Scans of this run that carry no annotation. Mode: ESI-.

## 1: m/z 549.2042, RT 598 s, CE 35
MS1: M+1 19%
trace [below 10%]	208.1150, 225.1305, 297.1956, 310.1860, 333.2217, 352.2913
minor [10-30%]	309.1747, 370.1761
major [30-70%]	351.2154
dominant [above 70% of base peak]	369.2340

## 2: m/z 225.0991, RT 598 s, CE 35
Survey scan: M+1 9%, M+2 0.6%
trace [below 10%]	87.9992, 163.0184, 182.0653
minor [10-30%]	208.0640
major [30-70%]	153.9994, 164.0176
dominant [above 70% of base peak]	154.9777

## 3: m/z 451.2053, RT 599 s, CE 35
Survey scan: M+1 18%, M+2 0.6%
trace [below 10%]	154.0520
dominant [above 70% of base peak]	225.0968

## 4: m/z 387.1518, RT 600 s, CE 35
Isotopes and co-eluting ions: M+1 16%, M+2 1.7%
trace [below 10%]	327.2415
major [30-70%]	225.1169
dominant [above 70% of base peak]	297.1669

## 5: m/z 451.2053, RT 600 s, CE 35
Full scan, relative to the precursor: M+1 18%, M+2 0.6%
trace [below 10%]	154.0295
major [30-70%]	226.1537
dominant [above 70% of base peak]	225.0706

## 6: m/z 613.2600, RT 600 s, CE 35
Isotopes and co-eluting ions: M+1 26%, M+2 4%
trace [below 10%]	225.1829, 297.3100, 522.7842
dominant [above 70% of base peak]	387.2066

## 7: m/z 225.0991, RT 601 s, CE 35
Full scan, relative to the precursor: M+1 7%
trace [below 10%]	87.9952, 109.9731, 110.9475, 163.0821, 182.1471, 208.0307
major [30-70%]	154.0096, 164.0325
dominant [above 70% of base peak]	155.0757

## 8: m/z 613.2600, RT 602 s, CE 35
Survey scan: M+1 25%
minor [10-30%]	297.1939
dominant [above 70% of base peak]	387.2024

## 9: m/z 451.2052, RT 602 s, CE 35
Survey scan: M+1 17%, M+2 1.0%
trace [below 10%]	154.0469
minor [10-30%]	226.0874
dominant [above 70% of base peak]	225.1054

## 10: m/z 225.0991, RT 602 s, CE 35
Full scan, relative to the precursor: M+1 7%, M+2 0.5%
trace [below 10%]	87.9483, 110.0354, 111.0447, 162.9995, 182.0811
minor [10-30%]	208.0238
major [30-70%]	154.0002, 163.9889
dominant [above 70% of base peak]	154.9753

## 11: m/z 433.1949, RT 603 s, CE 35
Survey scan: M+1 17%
trace [below 10%]	136.0660, 163.1613, 164.1296, 190.1396, 206.1280, 225.1759, 371.2320
minor [10-30%]	154.0278, 208.1373, 296.2624
major [30-70%]	415.2408, 416.3078
dominant [above 70% of base peak]	224.1009

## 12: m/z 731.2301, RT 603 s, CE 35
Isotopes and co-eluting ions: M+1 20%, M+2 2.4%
trace [below 10%]	460.2286
major [30-70%]	504.1348
dominant [above 70% of base peak]	505.1991

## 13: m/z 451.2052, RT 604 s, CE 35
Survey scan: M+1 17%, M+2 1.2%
trace [below 10%]	154.0078, 155.0025
dominant [above 70% of base peak]	225.0509, 226.0804

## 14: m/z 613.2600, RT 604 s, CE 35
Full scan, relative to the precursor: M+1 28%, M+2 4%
trace [below 10%]	225.1128, 297.2344
dominant [above 70% of base peak]	387.3064

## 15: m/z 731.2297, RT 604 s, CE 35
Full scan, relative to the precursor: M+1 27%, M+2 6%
trace [below 10%]	460.2528
major [30-70%]	504.1158
dominant [above 70% of base peak]	505.1890

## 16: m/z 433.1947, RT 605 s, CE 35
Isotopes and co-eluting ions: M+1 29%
trace [below 10%]	135.9133, 163.0998, 179.2070, 190.0900, 206.1310, 225.1921, 296.2721, 371.3041
minor [10-30%]	154.0075, 207.1221, 208.1184
dominant [above 70% of base peak]	224.1028, 415.2160, 416.2719

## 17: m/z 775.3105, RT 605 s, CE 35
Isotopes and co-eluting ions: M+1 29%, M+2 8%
trace [below 10%]	309.3412, 566.4158
minor [10-30%]	236.7721, 629.0477, 700.1751
major [30-70%]	756.8171, 757.5068
dominant [above 70% of base peak]	387.4082

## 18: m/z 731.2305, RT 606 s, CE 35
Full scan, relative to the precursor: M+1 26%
trace [below 10%]	460.2113
major [30-70%]	504.1004
dominant [above 70% of base peak]	505.1593

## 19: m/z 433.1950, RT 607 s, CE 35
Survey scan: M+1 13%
trace [below 10%]	136.0574, 153.0864, 225.1153, 296.2696, 371.3155
minor [10-30%]	153.9603, 207.1037, 208.1345
dominant [above 70% of base peak]	224.1025, 415.2475, 416.2633

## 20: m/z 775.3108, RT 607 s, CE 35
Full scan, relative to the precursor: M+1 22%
trace [below 10%]	225.1841, 374.9724, 415.1115, 547.1400, 757.5936
minor [10-30%]	296.9873, 756.7266
dominant [above 70% of base peak]	387.0059

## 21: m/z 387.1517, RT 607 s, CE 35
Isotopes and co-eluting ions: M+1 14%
trace [below 10%]	327.2287
minor [10-30%]	226.1392
major [30-70%]	225.1106, 298.2435
dominant [above 70% of base peak]	297.1520

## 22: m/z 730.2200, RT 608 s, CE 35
minor [10-30%]	460.2286, 503.3494
dominant [above 70% of base peak]	504.1970

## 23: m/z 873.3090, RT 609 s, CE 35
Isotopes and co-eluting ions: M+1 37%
trace [below 10%]	267.1270, 333.3027, 711.2037
minor [10-30%]	309.1401, 813.2889
major [30-70%]	351.2186
dominant [above 70% of base peak]	369.1670

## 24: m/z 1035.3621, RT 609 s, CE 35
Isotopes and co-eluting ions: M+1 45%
trace [below 10%]	333.2561, 340.8129, 383.1096, 455.3815, 707.3026, 731.2968, 945.5321
minor [10-30%]	545.2504, 571.4180, 873.4396, 975.4075, 1017.3762
major [30-70%]	309.2474, 351.2312
dominant [above 70% of base peak]	369.1415

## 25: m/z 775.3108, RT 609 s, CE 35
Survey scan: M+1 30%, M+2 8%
trace [below 10%]	387.7763, 409.3013, 549.3619, 685.5286, 730.7930
minor [10-30%]	225.0800, 297.1938
dominant [above 70% of base peak]	387.1469

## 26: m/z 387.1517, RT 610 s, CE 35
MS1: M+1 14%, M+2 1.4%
trace [below 10%]	327.1929
minor [10-30%]	226.1786
major [30-70%]	225.1350, 298.2507
dominant [above 70% of base peak]	297.1691

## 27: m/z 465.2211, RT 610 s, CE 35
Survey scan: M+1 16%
trace [below 10%]	153.9077, 168.0551, 186.2018, 196.1037
minor [10-30%]	239.1603, 256.2060
dominant [above 70% of base peak]	225.1369

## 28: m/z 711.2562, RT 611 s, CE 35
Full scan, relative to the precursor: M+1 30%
trace [below 10%]	208.0445, 225.0375, 267.1592, 333.2684, 651.3441
major [30-70%]	309.2469, 351.1784
dominant [above 70% of base peak]	369.1973

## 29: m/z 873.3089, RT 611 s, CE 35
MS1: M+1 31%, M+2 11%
trace [below 10%]	267.1100, 333.2269, 711.3300, 855.4714
minor [10-30%]	813.3502
major [30-70%]	309.2477, 351.2668
dominant [above 70% of base peak]	369.2366

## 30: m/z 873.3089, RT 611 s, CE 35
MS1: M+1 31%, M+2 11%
trace [below 10%]	267.1071, 310.2077, 333.2451, 383.1769, 813.3145, 814.3804, 855.3406
minor [10-30%]	352.2604, 370.1841
major [30-70%]	309.1437, 351.1644
dominant [above 70% of base peak]	369.2133

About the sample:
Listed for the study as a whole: food metagenome, blank sample
MS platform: LTQ-FT (Thermo Fisher Scientific)
Run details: organism: food metagenome; food: Pork sausage Vienna
Project: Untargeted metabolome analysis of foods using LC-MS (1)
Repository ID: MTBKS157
